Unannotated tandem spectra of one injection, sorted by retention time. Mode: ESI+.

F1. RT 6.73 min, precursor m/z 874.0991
87.076:3 99.080:3 117.088:18 157.103:2 157.122:2 159.135:14 175.136:5 196.153:4 199.124:2 217.105:2 217.181:7 233.173:13 236.169:3 261.845:2 291.219:3 294.212:3 366.121:2 397.264:2 431.330:2 485.399:2 565.390:2 621.404:2 870.692:4 871.118:6 871.620:10 872.129:3 872.598:11 874.104:100

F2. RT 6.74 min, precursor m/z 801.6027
101.093:20 108.083:9 117.089:13 159.134:27 166.124:17 175.132:25 195.150:7 204.158:10 207.146:8 215.155:6 217.183:13 221.234:6 231.159:7 233.171:13 262.177:6 266.193:6 291.707:6 349.259:7 541.380:7 604.397:6 634.947:6 669.419:9 697.479:8 768.286:11 781.523:6 797.646:7 799.586:6 801.609:100

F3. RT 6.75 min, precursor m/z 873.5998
81.026:2 99.076:2 101.093:5 117.088:4 144.095:2 157.100:2 157.122:3 159.138:7 175.132:3 186.124:4 217.179:5 233.175:4 244.165:3 261.846:2 273.194:2 294.214:2 407.303:2 503.302:2 621.439:2 737.501:3 759.510:2 853.583:2 870.624:4 870.669:3 871.116:11 871.625:9 871.695:3 873.603:100

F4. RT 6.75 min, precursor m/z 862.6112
81.025:29 99.077:23 115.073:24 117.088:48 145.119:28 157.119:43 159.135:36 175.135:56 186.122:48 206.138:41 215.144:43 233.172:44 244.165:31 273.186:58 294.210:22 302.207:100 331.228:25 389.260:23 447.294:22 505.345:45 563.376:36 621.416:51 679.464:29 795.533:55 796.543:22 858.571:30 859.082:26 859.576:40

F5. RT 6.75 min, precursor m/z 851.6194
99.077:15 101.091:20 103.069:17 115.072:38 117.088:68 137.105:18 157.122:19 159.136:75 166.127:25 175.132:100 186.120:13 195.148:21 204.156:12 215.163:23 217.179:45 233.175:65 262.194:40 265.161:12 271.205:18 291.221:30 291.721:15 292.220:12 309.227:16 320.237:18 352.247:14 356.074:20 367.268:22 425.309:18

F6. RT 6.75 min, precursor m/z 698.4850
87.038:4 87.078:5 101.092:10 102.096:4 133.078:8 159.138:8 186.124:4 217.181:6 244.172:6 247.834:5 265.704:4 283.260:4 307.243:4 342.229:4 407.301:5 408.254:4 437.778:4 438.290:7 467.306:4 496.324:4 496.813:5 524.849:4 582.895:5 679.457:6 695.477:4 696.001:4 696.520:5 698.486:100

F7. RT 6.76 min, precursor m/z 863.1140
81.026:36 99.076:44 101.093:26 115.071:29 117.089:71 157.104:35 157.115:34 159.135:37 175.134:76 186.124:72 215.146:83 217.180:36 233.176:66 244.166:83 273.186:100 302.208:52 302.711:27 331.228:41 389.271:27 447.306:27 505.340:33 563.383:55 621.423:27 679.455:49 737.501:39 795.550:34 853.581:35 859.580:26

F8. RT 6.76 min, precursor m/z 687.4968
81.026:37 87.042:16 99.076:16 108.083:62 115.076:28 115.109:57 117.088:100 124.081:18 133.076:21 137.106:38 166.126:30 173.151:97 174.156:16 175.132:80 178.126:16 185.132:25 186.126:18 204.153:38 207.148:16 214.155:68 217.179:24 233.176:65 243.176:68 291.214:19 313.213:18 503.386:17 685.438:37 685.579:18

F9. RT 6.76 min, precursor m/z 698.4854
81.027:6 87.076:3 115.107:3 115.137:3 157.112:5 160.140:3 173.151:3 175.129:3 214.153:3 215.148:4 233.174:4 272.198:8 273.184:3 291.219:3 337.109:3 380.242:4 409.264:4 409.771:3 430.166:3 438.291:5 496.335:3 525.352:3 553.872:4 696.003:5 696.515:3 696.620:3 696.667:4 698.486:100

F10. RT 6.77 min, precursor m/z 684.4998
81.027:31 87.040:23 99.077:42 101.092:19 103.071:15 115.076:13 115.105:25 117.087:83 137.104:55 159.136:17 173.152:49 175.132:100 176.128:15 185.135:49 186.122:23 214.155:56 215.143:13 231.191:28 233.173:61 243.178:26 272.190:20 291.226:19 337.099:15 349.246:10 365.151:12 366.136:12 681.529:18 682.528:12

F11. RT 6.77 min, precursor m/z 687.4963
81.026:45 87.039:14 87.075:12 99.077:21 108.082:71 115.074:25 115.109:74 117.088:93 137.103:22 157.120:13 159.136:19 166.130:17 173.154:55 174.156:12 175.131:63 185.132:46 214.156:100 227.198:12 231.196:20 233.173:43 243.179:40 272.195:20 272.698:15 291.203:13 301.214:15 429.273:12 685.435:36 685.509:12

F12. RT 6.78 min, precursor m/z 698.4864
81.026:2 99.080:2 103.070:3 117.085:3 133.091:2 157.121:2 159.135:4 173.149:3 175.133:5 186.122:2 211.053:2 214.158:2 217.182:3 231.185:1 243.178:6 244.169:2 389.248:2 409.273:3 438.791:2 447.299:1 467.308:5 496.330:2 695.380:2 695.553:1 696.003:4 696.515:6 696.692:1 698.487:100

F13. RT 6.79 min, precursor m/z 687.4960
81.027:35 87.041:10 99.078:21 101.092:15 108.085:9 115.072:19 115.109:50 117.087:100 133.082:11 137.103:18 157.120:14 159.138:10 166.122:16 173.152:67 174.158:8 175.132:42 185.134:39 214.156:38 224.175:10 231.197:24 233.174:46 243.177:45 272.200:22 289.233:11 291.221:17 301.219:14 349.262:9 685.430:20

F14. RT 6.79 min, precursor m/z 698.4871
81.029:1 99.073:2 115.075:1 115.105:2 117.091:4 161.113:2 173.152:2 175.131:3 215.141:2 228.816:2 233.177:2 272.711:1 313.200:3 325.222:2 330.254:1 365.140:1 380.247:2 438.282:3 438.796:2 467.307:4 496.342:1 496.854:1 621.415:2 680.444:1 696.013:8 696.518:3 698.486:100

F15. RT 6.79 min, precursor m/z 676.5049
99.074:6 101.090:14 115.073:18 115.109:76 116.114:5 117.087:100 133.082:8 159.137:12 173.152:58 174.151:8 175.132:66 176.132:11 177.111:14 196.155:8 217.184:9 231.161:12 231.196:10 232.163:6 233.174:32 236.169:6 291.214:13 292.207:6 309.223:6 337.106:52 349.266:6 365.136:90 365.186:7 366.136:13

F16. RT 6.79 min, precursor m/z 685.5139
81.027:18 101.092:16 108.082:19 115.072:20 115.109:34 117.088:100 137.105:19 159.136:17 166.127:13 173.153:53 174.158:12 175.134:51 185.133:45 214.152:53 217.179:10 231.196:36 233.173:35 243.180:40 272.199:12 292.216:10 330.236:10 371.243:10 425.307:11 429.276:12 483.351:11 682.561:10 683.478:12 683.584:22

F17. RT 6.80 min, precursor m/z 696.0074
81.027:25 101.093:64 115.109:31 117.088:55 153.088:28 166.125:32 173.153:100 175.132:75 193.156:45 214.153:52 215.162:34 217.178:36 228.200:41 231.191:26 233.174:27 236.172:26 243.178:29 267.177:37 272.196:45 273.192:62 313.192:43 409.263:49 438.290:35 447.296:33 467.306:37 679.462:30 693.596:27 696.006:77

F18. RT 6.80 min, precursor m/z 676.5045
99.080:9 115.072:6 115.109:33 116.112:8 117.087:100 159.139:7 173.151:34 174.153:10 175.132:39 176.134:8 204.150:6 231.194:16 233.175:22 261.211:4 291.215:12 294.207:5 337.107:23 338.107:7 365.138:37 366.144:9 465.340:5

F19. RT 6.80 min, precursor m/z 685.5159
81.027:25 99.077:27 101.093:15 108.082:13 115.071:18 115.108:61 117.088:71 118.092:16 137.104:19 157.122:14 166.133:11 173.152:100 175.131:51 185.134:45 195.144:15 204.155:14 214.154:92 217.179:11 231.196:50 233.175:36 243.177:25 272.193:15 272.698:13 289.237:16 291.212:13 429.287:15 487.329:12 683.466:13

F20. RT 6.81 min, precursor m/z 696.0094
81.028:38 99.078:26 101.094:52 115.073:30 117.091:100 157.092:23 159.133:32 161.115:26 175.133:47 176.134:33 177.107:23 186.119:28 214.154:27 217.180:24 221.134:23 247.835:26 272.201:39 291.220:24 301.221:26 371.240:38 380.250:46 409.268:26 438.294:35 447.297:23 496.844:26 505.329:30 693.611:56 696.015:94

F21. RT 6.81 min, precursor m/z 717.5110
81.028:23 87.077:21 115.109:31 117.087:36 159.136:65 160.140:12 161.116:13 173.154:30 175.133:34 186.125:18 207.149:23 214.160:25 217.180:28 232.199:13 233.174:40 243.176:28 283.267:20 291.220:18 301.220:20 525.372:13 551.325:13 607.394:23 663.471:12 713.548:69 714.550:100 715.226:18 715.446:14 715.549:32

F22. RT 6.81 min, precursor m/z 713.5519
101.090:5 108.081:5 117.084:10 133.084:5 137.103:4 157.102:6 159.133:10 173.153:4 175.131:11 204.156:7 214.152:4 215.142:3 217.188:9 221.141:3 233.176:6 243.178:5 296.078:3 330.234:4 466.345:4 505.348:5 545.377:6 710.477:5 710.617:5 711.480:5 711.601:4 711.859:4 711.984:4 713.554:100

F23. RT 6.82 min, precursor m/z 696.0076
81.027:45 87.040:27 117.086:92 159.134:51 173.155:100 177.111:29 185.135:37 186.123:38 196.147:31 206.135:40 214.151:48 227.198:57 228.200:27 231.197:45 233.178:71 243.180:59 247.837:37 267.180:41 272.199:52 327.773:29 365.132:29 389.241:30 410.275:30 505.331:49 525.838:39 679.464:34 693.617:32 696.003:88

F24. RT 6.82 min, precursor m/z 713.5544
87.074:6 99.074:3 101.094:8 115.072:4 115.110:4 117.088:9 148.035:3 159.136:8 166.124:4 173.151:6 175.130:16 177.112:7 206.125:3 207.147:6 217.182:6 233.172:3 244.168:5 265.155:3 272.215:4 320.243:3 411.793:4 505.333:4 710.569:3 710.786:4 710.820:5 711.578:10 711.631:6 713.553:100

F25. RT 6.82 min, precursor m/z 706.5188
75.044:11 99.075:12 101.095:21 115.072:11 117.088:70 159.134:28 175.131:53 186.123:15 207.142:22 217.179:15 227.198:34 233.177:46 234.183:13 236.166:15 251.815:12 283.261:15 291.222:17 325.259:12 349.262:18 365.138:100 366.133:23 407.295:12 673.036:11 703.507:13 703.961:18 704.467:13 704.505:15 704.840:16

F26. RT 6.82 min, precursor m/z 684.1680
81.027:11 87.039:13 99.076:26 101.091:10 108.083:12 115.073:12 115.109:32 117.088:100 137.100:12 157.120:23 173.153:55 174.158:9 175.132:55 185.133:27 204.147:9 214.153:31 231.202:8 233.175:56 243.179:14 272.207:12 291.215:13 309.258:8 337.110:8 347.283:8 366.136:11 371.241:8 429.282:11 680.556:9

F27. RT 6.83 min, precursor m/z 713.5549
89.057:5 101.091:9 108.081:6 115.107:11 117.088:21 131.069:6 137.101:5 159.109:4 159.136:7 167.135:5 173.151:5 175.130:12 186.122:5 207.149:6 217.183:8 236.173:5 243.174:5 253.075:4 272.201:4 291.214:5 349.259:5 367.144:4 401.284:4 680.468:4 709.611:4 710.473:7 711.602:5 713.553:100

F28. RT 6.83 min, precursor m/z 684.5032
81.027:17 99.076:23 108.081:12 109.086:10 115.072:17 115.108:39 117.087:100 137.106:32 159.136:10 166.129:14 173.149:46 175.131:73 185.133:27 186.144:11 195.152:12 214.158:35 231.196:27 232.151:12 233.175:61 243.174:31 272.197:23 289.236:14 349.257:30 366.141:15 369.262:10 429.285:12 681.559:10 682.559:12

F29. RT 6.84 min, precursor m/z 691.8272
99.077:4 108.082:6 115.110:5 117.087:10 173.153:6 175.129:11 214.151:4 227.201:7 291.216:5 689.497:100

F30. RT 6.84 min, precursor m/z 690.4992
81.027:18 101.091:12 108.081:12 115.109:25 117.087:20 118.091:11 137.104:8 157.120:9 159.135:7 173.151:34 175.133:24 177.115:11 185.133:10 195.147:14 214.155:37 215.150:13 224.167:13 227.200:26 231.197:18 233.177:15 243.178:18 272.204:8 291.217:8 369.252:7 429.292:8 447.293:8 461.290:14 690.499:100

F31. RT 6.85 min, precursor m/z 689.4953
81.027:4 99.075:2 101.094:3 108.084:2 115.072:3 115.109:7 117.088:8 137.105:5 159.136:4 166.126:3 173.152:11 175.132:5 185.132:6 214.156:7 215.150:3 227.197:3 231.195:3 233.173:5 243.175:7 272.194:6 273.191:3 291.215:3 330.242:2 427.305:2 429.287:3 461.289:4 563.377:2 689.495:100

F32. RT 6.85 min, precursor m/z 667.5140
91.050:100 92.051:7 115.073:33 117.091:11 119.076:7 131.083:7 149.095:13 159.134:14 207.135:19 227.206:15 233.173:8 265.177:11 267.021:6 269.247:69 270.252:14 323.227:9 366.143:6 439.201:6 496.256:6 507.417:8 601.491:6 608.411:10 644.577:6 655.505:6 664.358:7 664.465:12 664.615:6 665.429:8

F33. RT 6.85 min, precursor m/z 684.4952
81.025:9 91.048:14 99.076:18 101.091:20 102.096:10 108.081:17 115.106:11 116.077:10 117.088:100 137.103:12 157.122:10 159.138:29 166.127:33 173.153:45 175.134:57 195.155:8 204.150:9 214.157:22 215.156:9 224.169:15 233.176:36 269.246:26 291.218:10 349.253:14 461.295:12 681.553:14 682.571:8 682.637:9

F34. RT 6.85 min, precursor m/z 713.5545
81.025:6 83.081:5 99.077:5 109.075:4 115.070:10 117.090:15 137.105:5 146.112:4 157.102:7 159.137:23 166.126:4 174.070:5 175.132:17 215.141:5 217.180:11 218.192:5 233.177:9 236.167:4 244.162:5 282.201:4 368.287:7 389.250:6 430.285:5 447.300:4 597.320:5 621.412:5 711.575:9 713.557:100

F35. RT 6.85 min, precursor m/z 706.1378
83.080:18 101.091:16 115.072:21 117.089:45 145.130:13 159.138:40 173.152:32 175.132:58 217.180:15 219.159:23 221.133:12 227.202:40 232.123:16 233.170:39 245.177:14 264.166:13 305.879:12 349.256:22 365.141:100 366.109:16 366.147:17 407.301:18 438.289:16 621.393:14 653.974:16 679.461:12 703.417:14 704.499:14

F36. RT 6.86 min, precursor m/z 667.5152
91.049:100 92.053:15 101.092:7 115.074:26 117.061:5 117.088:28 118.091:7 131.083:11 133.085:9 149.089:5 178.124:7 207.138:21 227.196:19 233.175:5 265.186:11 266.178:6 269.249:91 270.251:20 301.318:7 325.193:6 496.271:6 507.421:11 552.334:10 608.391:5 664.458:13 665.480:6 665.574:8 667.521:6

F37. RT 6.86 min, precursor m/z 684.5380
87.038:13 91.035:18 91.050:18 101.092:48 108.079:22 115.071:28 115.109:16 117.087:86 137.104:39 157.122:13 159.137:13 159.156:15 173.149:28 175.132:100 176.135:30 185.134:15 195.147:14 214.154:20 233.172:47 243.168:12 262.194:21 265.176:12 269.248:34 270.217:13 461.283:15 681.558:13 682.556:16 684.538:51

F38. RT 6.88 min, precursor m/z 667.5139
81.021:8 91.050:100 115.071:31 117.089:15 131.082:8 159.132:18 160.144:11 177.148:7 207.139:15 227.205:9 233.146:9 233.171:7 265.173:15 269.248:88 270.254:18 339.222:13 413.392:7 507.415:9 508.413:9 551.321:8 608.388:7 609.395:14 664.437:7 664.467:10 664.570:9 664.615:12 665.391:7 665.464:9

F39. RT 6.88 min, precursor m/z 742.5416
83.081:15 87.048:18 101.089:28 108.082:40 117.089:84 118.090:31 133.083:25 137.105:37 150.057:15 158.127:14 159.136:35 167.126:14 175.130:100 178.126:19 195.147:19 217.181:29 233.174:46 284.209:16 289.211:17 291.222:26 349.260:27 371.248:20 433.305:39 436.308:18 465.334:18 479.320:15 720.656:18 740.492:18

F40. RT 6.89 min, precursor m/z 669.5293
91.050:15 99.075:2 101.094:5 115.072:10 117.089:4 119.077:2 175.136:7 207.139:4 217.181:4 227.196:2 233.147:2 234.153:3 237.112:3 265.172:2 269.250:11 270.250:3 295.051:2 308.061:2 339.229:3 340.220:2 365.131:4 507.410:4 508.421:3 653.483:2 654.493:2 666.529:2 667.516:2 669.527:100

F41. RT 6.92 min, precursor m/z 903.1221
81.023:3 87.076:3 101.094:4 117.087:6 159.140:10 160.139:3 175.131:10 176.135:3 186.135:3 211.101:3 217.179:9 218.190:3 221.137:3 233.175:5 592.911:3 621.414:3 737.512:3 796.543:3 853.583:3 891.620:3 900.118:5 900.167:6 900.614:3 900.660:4 901.141:9 901.404:3 901.613:19 903.124:100

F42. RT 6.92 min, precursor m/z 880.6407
87.041:23 101.093:39 108.084:23 115.070:20 117.087:70 127.079:17 137.103:18 157.120:28 159.131:18 175.131:42 204.151:34 217.106:17 217.183:19 224.173:15 233.175:100 262.198:69 291.218:49 309.230:15 320.237:28 349.278:16 367.260:17 407.295:16 474.353:21 876.568:27 876.822:16 877.052:29 877.552:19 877.652:15

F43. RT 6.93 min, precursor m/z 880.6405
87.040:13 101.093:11 108.082:45 115.073:15 117.089:60 137.104:17 157.117:20 159.132:15 166.127:17 175.130:100 176.135:15 195.148:26 204.154:62 217.108:16 217.183:11 224.173:14 231.162:13 233.174:78 258.161:16 262.196:42 291.217:37 292.215:14 300.874:12 320.734:17 349.255:24 657.485:14 774.561:11 877.321:18

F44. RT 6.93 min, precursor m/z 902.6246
117.089:4 118.089:2 159.139:9 165.120:2 178.121:2 186.121:4 217.178:9 233.166:4 234.171:2 273.186:2 356.235:2 372.235:2 391.325:2 409.280:4 425.324:2 447.296:3 621.417:3 738.510:4 766.204:2 895.830:2 898.164:3 899.645:4 899.697:5 900.132:7 900.316:2 900.557:2 900.658:4 902.622:100

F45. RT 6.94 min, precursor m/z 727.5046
115.072:8 117.088:19 118.090:6 159.138:16 175.132:9 178.125:9 185.132:8 207.144:9 214.154:9 217.180:6 257.066:6 309.280:9 413.306:6 428.416:6 552.336:11 607.393:6 608.397:12 663.448:6 664.451:14 665.444:9 687.433:7 716.909:6 724.513:7 724.710:7 725.023:11 725.588:28 725.967:7 727.508:100

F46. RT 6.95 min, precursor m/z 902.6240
87.040:3 87.075:3 101.092:7 117.089:10 159.137:15 175.131:21 176.135:4 217.178:11 218.178:3 225.173:2 233.173:10 234.177:2 244.144:2 273.201:3 291.217:5 301.200:2 407.286:4 431.314:3 523.386:2 563.369:3 621.428:3 679.453:3 680.455:2 899.685:2 899.958:3 900.145:14 900.651:12 902.620:100

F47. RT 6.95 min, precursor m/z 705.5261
81.026:12 87.037:9 101.092:30 107.047:11 115.108:34 117.088:100 133.084:11 159.135:35 173.153:51 175.088:16 175.132:59 176.133:12 204.164:10 213.120:11 228.813:10 232.190:9 233.177:50 284.249:11 291.224:22 316.859:9 349.257:13 365.135:46 367.146:12 433.900:12 465.332:14 505.332:13 537.364:10 703.962:13

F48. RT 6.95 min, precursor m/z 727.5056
81.028:7 102.098:8 117.086:13 146.110:5 167.131:5 173.153:11 175.132:13 207.025:6 217.160:5 233.177:7 236.165:11 243.178:8 299.079:5 309.278:6 495.261:6 542.393:6 552.338:7 609.394:6 664.470:5 665.460:5 723.640:5 725.020:5 725.479:6 725.540:16 725.593:14 725.669:5 725.964:6 727.506:100

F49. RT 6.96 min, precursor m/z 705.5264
81.031:7 99.076:13 101.093:19 108.081:11 115.071:7 115.109:35 117.088:100 133.086:10 146.111:8 159.134:18 160.138:6 173.152:37 174.153:8 175.132:73 176.133:14 186.124:7 195.151:7 207.149:11 217.177:14 227.205:6 231.194:7 233.176:40 253.218:6 291.217:19 365.139:39 407.307:11 703.150:6 703.507:8

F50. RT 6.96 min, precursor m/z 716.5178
81.027:18 101.094:24 108.051:16 115.072:37 115.108:40 117.088:63 133.084:21 139.102:14 159.138:30 161.121:16 166.128:19 173.151:63 175.133:29 178.131:16 185.135:50 214.151:100 217.174:23 231.195:29 232.204:18 233.178:18 236.173:17 243.178:43 272.198:29 429.283:18 545.358:21 663.456:17 713.551:18 714.573:21

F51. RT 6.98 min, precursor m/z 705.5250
89.056:8 99.075:17 101.092:18 108.082:13 115.073:6 115.108:67 117.087:100 117.115:7 135.097:11 137.105:10 159.136:25 161.118:12 173.151:59 175.131:72 176.136:15 186.121:9 217.180:10 221.143:7 231.193:9 233.174:42 234.174:11 235.137:7 275.221:9 291.218:20 291.243:9 349.265:21 365.135:26 702.813:6

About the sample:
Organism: Homo sapiens
Acquired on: maXis
Run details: material: skin; clinical group: healthy
Title: DrugMetabolism
Repository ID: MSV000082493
